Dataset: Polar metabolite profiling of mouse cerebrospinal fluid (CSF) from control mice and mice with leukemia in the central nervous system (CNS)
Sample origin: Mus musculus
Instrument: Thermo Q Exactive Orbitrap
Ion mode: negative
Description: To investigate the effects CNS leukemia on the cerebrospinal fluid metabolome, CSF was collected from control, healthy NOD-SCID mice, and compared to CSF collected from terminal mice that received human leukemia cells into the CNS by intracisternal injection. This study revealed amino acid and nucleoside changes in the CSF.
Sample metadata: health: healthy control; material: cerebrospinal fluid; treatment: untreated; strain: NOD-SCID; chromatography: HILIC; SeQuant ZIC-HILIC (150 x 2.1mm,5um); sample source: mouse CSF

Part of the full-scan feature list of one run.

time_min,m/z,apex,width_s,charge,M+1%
3.62,105.022,5.7e5,8,-,-
3.62,81.046,5.5e5,10,-,-
3.62,431.932,5.0e5,14,-,-
3.62,241.035,4.6e5,3,-,-
3.65,123.008,1.7e6,14,-,-
3.65,426.976,1.1e6,19,-,-
3.65,430.941,9.9e5,13,-,-
3.65,111.020,7.6e5,16,-,-
3.65,138.002,5.9e5,8,-,-
3.65,523.963,5.5e5,11,-,-
3.67,426.968,3.0e6,26,-,-
3.67,123.056,4.5e6,41,-,-
3.67,153.992,3.3e6,16,-,-
3.67,844.896,9.7e5,11,-,-
3.67,255.062,6.9e5,8,-,-
3.67,427.171,5.6e5,16,-,-
3.67,169.008,5.4e5,13,-,-
3.67,426.697,4.9e5,11,-,-
3.67,108.994,4.5e5,14,-,-
3.69,430.928,2.2e6,25,-,-
3.69,426.899,1.0e6,19,-,-
3.70,294.961,2.8e6,44,-,-
3.70,854.887,2.6e6,30,-,-
3.70,88.988,9.4e5,112,-,-
3.70,154.996,7.6e5,10,-,-
3.70,106.736,7.1e5,22,-,-
3.73,139.989,2.6e6,8,-,-
3.73,285.042,7.8e5,5,-,-
3.73,427.176,7.5e5,6,-,-
3.73,258.975,6.9e5,7,-,-
3.73,139.963,6.8e5,16,-,-
3.73,184.979,6.5e5,8,-,-
3.73,230.962,5.2e5,7,-,-
3.75,267.032,1.9e6,9,-,-
3.75,115.004,1.0e6,11,-,-
3.75,266.036,9.6e5,4,-,-
3.78,153.992,5.3e6,6,-,-
3.78,123.009,2.0e6,27,-,-
3.78,112.012,1.5e6,13,-,-
3.78,395.942,9.5e5,6,-,-
3.78,395.182,8.0e5,6,-,-
3.78,323.981,6.7e5,6,-,-
3.78,302.967,5.5e5,12,-,-
3.81,212.965,4.3e6,19,-,-
3.81,289.954,3.5e6,19,-,-
3.81,142.963,2.9e6,44,-,-
3.81,87.009,2.4e6,14,-,-
3.81,83.014,2.1e6,11,-,-
3.81,620.953,8.6e5,13,-,-
3.81,348.012,6.7e5,3,-,-
3.81,295.964,5.6e5,8,-,-
3.82,394.894,6.0e5,6,-,-
3.83,114.968,1.9e6,13,-,-
3.83,259.046,1.2e6,9,-,-
3.83,94.996,1.1e6,8,-,-
3.86,618.957,5.1e6,31,-,-
3.86,824.911,4.5e6,40,-,-
3.86,230.947,2.5e6,44,-,-
3.86,127.004,2.4e6,35,-,-
3.86,170.958,2.2e6,30,-,-
3.86,396.934,1.4e6,6,-,-
3.86,156.966,1.2e6,24,-,-
3.86,155.963,6.2e5,10,-,-
3.88,156.959,3.9e6,54,-,-
3.88,136.004,2.3e6,25,-,-
3.88,75.009,1.6e6,121,-,-
3.88,177.979,1.6e6,8,-,-
3.88,229.954,9.9e5,14,-,-
3.88,226.009,8.8e5,8,-,-
3.91,394.751,2.9e6,14,-,-
3.91,257.868,1.9e6,14,-,-
3.91,261.990,1.4e6,5,-,-
3.91,394.908,1.1e6,8,-,-
3.94,291.957,3.5e6,39,-,-
3.94,181.992,3.1e6,33,-,-
3.94,619.959,1.7e6,10,-,-
3.94,302.015,1.1e6,8,-,-
3.94,91.700,1.0e6,19,-,-
3.96,278.998,1.2e6,10,-,-
3.96,293.968,2.9e6,33,-,-
3.96,145.014,2.8e6,73,-,-
3.96,394.761,2.4e6,19,-,-
3.96,395.015,1.4e6,10,-,-
3.99,155.966,2.7e6,38,-,-
3.99,212.984,1.7e6,8,-,-
4.02,229.016,1.6e6,7,-,-
4.02,150.990,1.5e6,6,-,-
4.02,243.990,1.3e6,5,-,-
4.04,395.175,3.8e6,16,-,-
4.04,257.956,1.7e6,5,-,-
4.04,189.992,1.6e6,11,-,-
4.04,243.984,1.2e6,5,-,-
4.04,139.023,1.1e6,8,-,-
4.04,302.966,8.3e5,11,-,-
4.07,229.993,1.7e6,3,-,-
4.10,812.922,3.1e6,35,-,-
4.10,258.095,2.1e6,10,-,-
4.12,823.916,5.2e6,33,-,-
4.12,394.757,4.5e6,26,-,-
4.12,416.947,3.0e6,21,-,-
4.12,395.181,2.8e6,17,-,-
4.12,795.939,2.3e6,17,-,-
4.12,310.977,1.5e6,13,-,-
4.15,306.967,3.4e6,16,-,-
4.15,94.996,1.8e6,16,-,-
4.15,198.002,1.8e6,19,-,-
4.15,91.700,1.6e6,14,-,-
4.15,322.989,1.5e6,6,-,-
4.15,241.974,1.4e6,12,-,-
4.17,258.089,2.8e6,10,-,-
4.17,261.959,1.5e6,6,-,-
4.19,259.999,4.6e5,8,-,-
4.20,394.916,2.7e6,24,-,-
4.20,395.169,2.6e6,5,-,-
4.20,259.963,2.0e6,6,-,-
4.20,233.986,1.7e6,6,-,-
4.20,226.009,1.6e6,11,-,-
4.20,189.992,1.6e6,6,-,-
4.20,234.985,1.5e6,10,-,-
4.23,258.093,4.1e6,6,-,-
4.23,261.973,3.7e6,15,-,-
4.23,257.868,3.3e6,5,-,-
4.23,262.983,2.9e6,4,-,-
4.23,134.007,2.6e6,21,-,-
4.23,138.991,2.5e6,6,-,-
4.23,257.955,2.4e6,5,-,-
4.23,228.996,1.5e6,6,-,-
4.23,307.129,9.9e5,10,-,-
4.25,258.998,7.4e5,6,-,-
4.25,234.970,2.1e6,22,-,-
4.25,258.012,1.8e6,6,-,-
4.25,395.054,1.1e6,6,-,-
4.28,243.985,1.7e6,10,-,-
4.28,275.013,9.0e5,6,-,-
4.31,306.967,3.7e6,7,-,-
4.31,127.004,2.0e6,8,-,-
4.31,88.105,1.9e6,29,-,-
4.33,154.996,3.9e6,19,-,-
4.36,257.871,4.0e6,17,-,-
4.36,214.987,3.6e6,17,-,-
4.36,111.994,3.5e6,24,-,-
4.36,123.986,3.1e6,59,-,-
4.39,164.018,5.5e6,113,-,-
4.39,212.984,4.2e6,41,-,-
4.39,791.017,3.2e6,6,-,-
4.39,154.003,2.9e6,8,-,-
4.39,198.002,2.8e6,8,-,-
4.39,82.996,2.7e6,35,-,-
4.39,302.015,1.7e6,5,-,-
4.41,394.909,2.3e6,7,-,-
4.41,394.877,1.6e6,5,-,-
4.44,257.868,3.2e6,6,-,-
4.44,112.987,2.6e6,32,-,-
4.44,201.021,2.5e6,6,-,-
4.44,88.106,2.2e6,17,-,-
4.44,257.935,1.6e6,5,-,-
4.47,232.993,3.8e6,3,-,-
4.47,395.023,2.0e6,6,-,-
4.47,261.989,1.8e6,11,-,-
4.47,233.986,1.7e6,8,-,-
4.49,395.180,4.4e6,8,-,-
4.49,258.095,4.1e6,6,-,-
4.49,257.959,3.5e6,11,-,-
4.49,306.967,3.1e6,5,-,-
4.49,156.996,2.7e6,8,-,-
4.49,278.998,2.1e6,5,-,-
4.49,88.107,2.0e6,6,-,-
4.49,174.002,1.9e6,8,-,-
4.52,178.987,2.4e6,6,-,-
4.54,395.046,1.5e6,4,-,-
4.54,80.965,2.7e6,25,-,-
4.54,306.962,2.2e6,5,-,-
4.54,302.015,1.7e6,6,-,-
4.54,91.700,1.7e6,11,-,-
4.57,256.974,3.6e6,14,-,-
4.57,258.004,3.4e6,8,-,-
4.57,241.974,2.4e6,10,-,-
4.57,240.052,2.2e6,6,-,-
4.57,168.046,1.9e6,8,-,-
4.57,322.989,1.4e6,10,-,-
4.57,306.840,1.1e6,8,-,-
4.60,305.970,5.3e6,17,-,-
4.60,185.965,2.4e6,11,-,-
4.60,305.978,1.8e6,13,-,-
4.60,234.985,1.5e6,8,-,-
4.62,262.983,3.9e6,6,-,-
4.62,202.987,2.3e6,11,-,-
4.65,394.760,4.7e6,19,-,-
4.65,111.994,3.7e6,16,-,-
4.65,112.987,3.1e6,11,-,-
4.65,138.992,2.9e6,6,-,-
4.65,302.014,1.7e6,3,-,-
4.65,270.997,1.6e6,6,-,-
4.68,228.979,4.7e6,12,-,-
4.68,124.987,4.3e6,86,-,-
4.68,205.974,2.8e6,11,-,-
4.68,259.963,2.5e6,5,-,-
4.68,184.023,2.2e6,6,-,-
4.68,243.985,1.9e6,19,-,-
4.70,791.017,4.3e6,8,-,-
4.70,229.993,2.8e6,11,-,-
4.70,128.035,2.4e6,13,-,-
4.70,170.991,2.3e6,10,-,-
4.70,395.053,2.0e6,5,-,-
4.73,87.009,4.4e6,49,-,-
4.73,230.994,4.0e6,5,-,-
4.73,214.987,3.3e6,17,-,-
4.73,226.009,2.0e6,19,-,-
4.73,257.933,1.1e6,6,-,-
4.76,123.994,5.0e6,73,-,-
4.76,257.869,4.6e6,6,-,-
4.76,225.997,3.8e6,6,-,-
4.76,395.015,2.6e6,29,-,-
4.76,202.987,2.1e6,6,-,-
4.76,194.011,2.1e6,13,-,-
4.76,258.008,2.0e6,6,-,-
4.76,229.016,1.8e6,11,-,-
4.81,177.979,4.4e6,48,-,-
4.81,78.906,2.3e6,62,-,-
4.81,263.991,1.2e6,6,-,-
4.83,162.002,5.5e6,105,-,-
4.83,257.959,3.7e6,9,-,-
4.83,200.013,2.5e6,17,-,-
4.83,259.963,2.4e6,6,-,-
4.86,154.996,4.4e6,19,-,-
4.86,259.970,4.2e6,54,-,-
4.86,174.002,3.4e6,32,-,-
4.86,75.009,3.2e6,36,-,-
4.86,228.008,2.2e6,5,-,-
4.89,214.987,4.2e6,10,-,-
4.89,232.986,4.1e6,11,-,-
4.89,201.002,3.7e6,49,-,-
4.89,306.841,1.3e6,6,-,-
4.91,275.013,1.6e6,5,-,-
4.91,244.008,1.3e6,5,-,-
4.94,233.977,2.3e6,5,-,-
4.94,226.009,2.2e6,5,-,-
4.94,309.993,2.0e6,6,-,-
4.97,306.971,5.2e6,6,-,-
4.97,394.916,4.9e6,8,-,-
4.97,164.989,4.4e6,10,-,-
4.97,128.035,3.0e6,16,-,-
4.97,174.099,2.6e6,6,-,-
4.97,82.996,2.0e6,8,-,-
4.97,322.989,1.9e6,5,-,-
4.99,278.983,4.2e6,14,-,-
4.99,201.021,3.7e6,36,-,-
4.99,395.169,3.1e6,11,-,-
4.99,348.012,2.3e6,36,-,-
4.99,302.015,2.3e6,13,-,-
4.99,241.974,2.0e6,5,-,-
4.99,205.974,2.0e6,6,-,-
5.02,198.002,3.0e6,13,-,-
5.02,123.986,2.5e6,11,-,-
5.05,257.869,3.9e6,21,-,-
5.05,345.002,3.1e6,17,-,-
5.05,75.009,2.5e6,8,-,-
5.05,91.700,2.1e6,14,-,-
5.05,310.988,1.8e6,5,-,-
5.07,108.004,2.2e6,14,-,-
5.07,234.985,1.9e6,10,-,-
5.07,260.969,1.6e6,6,-,-
5.07,243.990,1.4e6,10,-,-
5.10,154.995,4.1e6,11,-,-
5.10,234.970,3.4e6,5,-,-
5.10,78.906,1.7e6,25,-,-
5.13,306.967,5.5e6,32,-,-
5.13,154.004,2.6e6,8,-,-
5.13,262.983,2.4e6,5,-,-
5.13,395.053,2.3e6,8,-,-
5.15,212.984,4.7e6,29,-,-
5.15,154.003,4.5e6,16,-,-
5.15,156.001,2.6e6,16,-,-
5.15,226.009,2.5e6,10,-,-
5.15,257.939,2.2e6,5,-,-
5.15,307.129,1.2e6,6,-,-
5.18,791.017,4.8e6,22,-,-
5.18,791.000,4.3e6,10,-,-
5.18,232.993,4.0e6,11,-,-
5.18,154.996,3.9e6,6,-,-
5.18,261.990,3.0e6,5,-,-
5.18,140.990,2.3e6,8,-,-
5.18,200.013,2.3e6,10,-,-
5.18,322.988,2.0e6,5,-,-
5.18,259.963,1.9e6,6,-,-
5.18,309.993,1.8e6,5,-,-
5.21,395.941,3.2e6,17,-,-
5.21,243.990,1.3e6,5,-,-
5.22,261.600,1.6e6,108,-,-
5.23,302.015,2.6e6,6,-,-
5.23,123.986,2.4e6,19,-,-
5.26,262.989,5.3e6,35,-,-
5.26,120.999,3.5e6,10,-,-
5.26,258.010,2.2e6,13,-,-
5.28,394.751,5.0e6,8,-,-
5.28,812.922,4.7e6,6,-,-
5.28,156.001,2.3e6,6,-,-
5.28,257.948,1.8e6,11,-,-
5.31,171.015,4.9e6,97,-,-
5.31,184.023,2.3e6,6,-,-
5.31,275.013,1.8e6,8,-,-
5.31,309.993,1.7e6,14,-,-
5.34,257.959,4.0e6,19,-,-
5.34,214.987,3.5e6,14,-,-
5.36,154.996,5.0e6,10,-,-
5.36,270.997,4.2e6,13,-,-
5.36,261.989,1.4e6,5,-,-
5.36,302.014,1.2e6,6,-,-
5.38,261.592,1.3e6,108,-,-
5.39,257.872,5.1e6,13,-,-
5.39,134.007,3.2e6,17,-,-
5.39,243.985,3.1e6,12,-,-
5.39,258.004,2.9e6,6,-,-
5.39,226.009,2.5e6,11,-,-
5.39,233.977,2.4e6,6,-,-
5.39,91.700,2.3e6,16,-,-
5.39,174.002,2.2e6,6,-,-
5.39,395.055,2.0e6,6,-,-
5.39,306.841,1.7e6,11,-,-
5.39,305.978,1.6e6,10,-,-
5.42,258.094,5.1e6,23,-,-
5.42,232.986,3.0e6,10,-,-
5.42,175.486,2.2e6,6,-,-
5.47,212.018,2.6e6,10,-,-
5.47,234.970,2.0e6,11,-,-
5.47,307.129,1.2e6,10,-,-
5.49,307.004,2.5e6,17,-,-
5.50,201.002,4.4e6,14,-,-
5.52,791.000,5.5e6,25,-,-
5.52,395.008,5.3e6,71,-,-
5.52,812.922,2.9e6,6,-,-
5.54,323.981,4.6e5,6,-,-
5.55,394.923,5.4e6,92,-,-
5.55,88.105,3.4e6,65,-,-
5.58,306.967,5.5e6,7,-,-
5.58,395.181,4.4e6,6,-,-
5.58,164.989,3.3e6,14,-,-
5.58,200.013,2.4e6,11,-,-
5.58,134.007,2.2e6,10,-,-
5.60,139.985,4.4e6,101,-,-
5.60,177.979,3.7e6,30,-,-
5.60,395.015,3.1e6,17,-,-
5.60,348.012,2.4e6,3,-,-
5.60,261.989,2.1e6,16,-,-
5.60,243.990,1.9e6,17,-,-
5.63,205.974,3.0e6,8,-,-
5.63,228.008,2.5e6,10,-,-
5.63,112.987,2.3e6,16,-,-
5.63,310.977,2.1e6,13,-,-
5.63,305.978,2.1e6,10,-,-
5.63,78.906,1.8e6,11,-,-
5.65,154.003,4.4e6,13,-,-
5.65,88.107,3.2e6,67,-,-
5.65,256.974,3.1e6,11,-,-
5.65,111.994,3.0e6,17,-,-
5.65,258.999,1.8e6,6,-,-
5.67,395.169,2.9e6,10,-,-
5.68,87.995,5.0e6,75,-,-
5.68,232.993,3.6e6,21,-,-
5.68,262.983,3.5e6,8,-,-
5.68,394.916,3.1e6,21,-,-
5.68,226.009,2.2e6,7,-,-
5.68,395.054,2.2e6,7,-,-
5.68,88.107,2.1e6,38,-,-
5.68,228.997,2.1e6,6,-,-
5.71,154.003,3.4e6,6,-,-
5.71,201.021,3.1e6,11,-,-
5.71,270.997,2.7e6,10,-,-
5.71,198.002,2.4e6,6,-,-
5.71,395.030,2.4e6,6,-,-
5.71,302.014,1.9e6,10,-,-
5.73,689.027,1.9e6,8,-,-
5.73,142.015,5.2e6,13,-,-
5.73,198.015,4.0e6,16,-,-
5.73,257.869,3.8e6,4,-,-
5.73,225.997,3.3e6,11,-,-
5.73,212.984,3.2e6,8,-,-
5.73,319.004,2.7e6,8,-,-
5.73,156.001,2.2e6,14,-,-
5.73,322.989,2.1e6,10,-,-
5.73,261.989,1.9e6,8,-,-
5.73,561.992,1.3e6,5,-,-
5.76,306.967,4.0e6,13,-,-
5.76,257.959,3.4e6,6,-,-
5.76,394.825,1.5e6,8,-,-
5.79,395.941,2.4e6,21,-,-
5.79,120.999,1.6e6,8,-,-
5.81,306.962,1.2e6,5,-,-
5.81,278.998,2.0e6,8,-,-
5.81,245.039,1.7e6,3,-,-
5.81,258.977,1.1e6,3,-,-
5.83,305.978,1.2e6,5,-,-
5.84,80.965,3.2e6,22,-,-
5.84,416.947,2.9e6,5,-,-
5.84,309.993,1.2e6,6,-,-
5.84,78.906,1.2e6,10,-,-
5.84,253.035,1.1e6,5,-,-
5.87,245.030,3.3e6,33,-,-
5.89,594.979,5.0e5,8,-,-
5.89,247.063,2.7e6,14,-,-
